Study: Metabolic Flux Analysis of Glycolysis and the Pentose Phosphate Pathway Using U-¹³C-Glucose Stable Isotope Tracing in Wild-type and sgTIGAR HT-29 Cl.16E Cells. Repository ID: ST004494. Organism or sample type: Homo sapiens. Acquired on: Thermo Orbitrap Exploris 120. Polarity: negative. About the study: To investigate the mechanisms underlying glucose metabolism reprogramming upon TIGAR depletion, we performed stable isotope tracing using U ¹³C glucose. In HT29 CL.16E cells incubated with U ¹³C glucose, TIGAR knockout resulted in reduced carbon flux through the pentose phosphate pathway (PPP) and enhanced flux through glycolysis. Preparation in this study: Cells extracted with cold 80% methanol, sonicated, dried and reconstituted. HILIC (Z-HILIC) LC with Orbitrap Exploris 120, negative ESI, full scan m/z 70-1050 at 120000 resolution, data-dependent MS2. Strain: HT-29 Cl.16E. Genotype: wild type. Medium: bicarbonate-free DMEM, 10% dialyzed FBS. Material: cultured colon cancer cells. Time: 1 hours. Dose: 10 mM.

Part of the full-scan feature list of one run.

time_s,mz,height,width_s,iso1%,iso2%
248,605.0713,2.8e6,1,-,-
248,687.0741,2.7e6,1,-,-
248,523.0682,2.4e6,1,-,-
248,769.0776,2.2e6,1,-,-
248,517.0133,2.2e6,1,-,-
248,681.0192,2.0e6,1,-,-
248,435.0102,2.0e6,1,-,-
248,599.0163,1.9e6,1,-,-
248,452.0197,1.6e7,2,13,-
248,616.0258,1.6e7,2,17,-
248,534.0228,1.5e7,2,18,-
248,698.0288,1.4e7,2,18,-
248,780.0319,1.1e7,2,25,-
248,540.0776,1.0e7,2,15,-
248,704.0837,1.0e7,2,-,-
248,622.0807,1.0e7,2,19,-
248,458.0745,9.6e6,2,11,-
248,376.0714,7.1e6,2,-,-
248,116.9725,6.4e6,4,-,-
248,862.0348,5.6e6,2,27,-
248,665.0722,5.1e6,2,17,-
248,583.0688,4.7e6,2,-,-
248,501.0658,4.4e6,2,-,-
248,868.0896,4.1e6,2,25,-
248,747.0750,3.9e6,2,16,-
248,944.0377,3.7e6,2,-,-
248,294.0684,3.2e6,2,-,-
249,141.0169,3.9e8,1,4,-
249,786.0871,7.3e6,2,25,-
249,444.9847,5.1e6,5,-,-
249,950.0926,2.4e6,2,38,-
249,282.9758,2.0e6,3,-,-
249,79.4492,9.7e6,1,-,-
249,362.9817,5.4e6,4,13,32
249,280.9786,4.8e6,5,-,-
249,690.9939,4.4e6,5,27,-
249,608.9909,4.0e6,5,24,62
249,705.0868,2.6e6,3,-,-
249,772.9969,2.2e6,6,-,-
249,124.0074,2.2e7,1,-,-
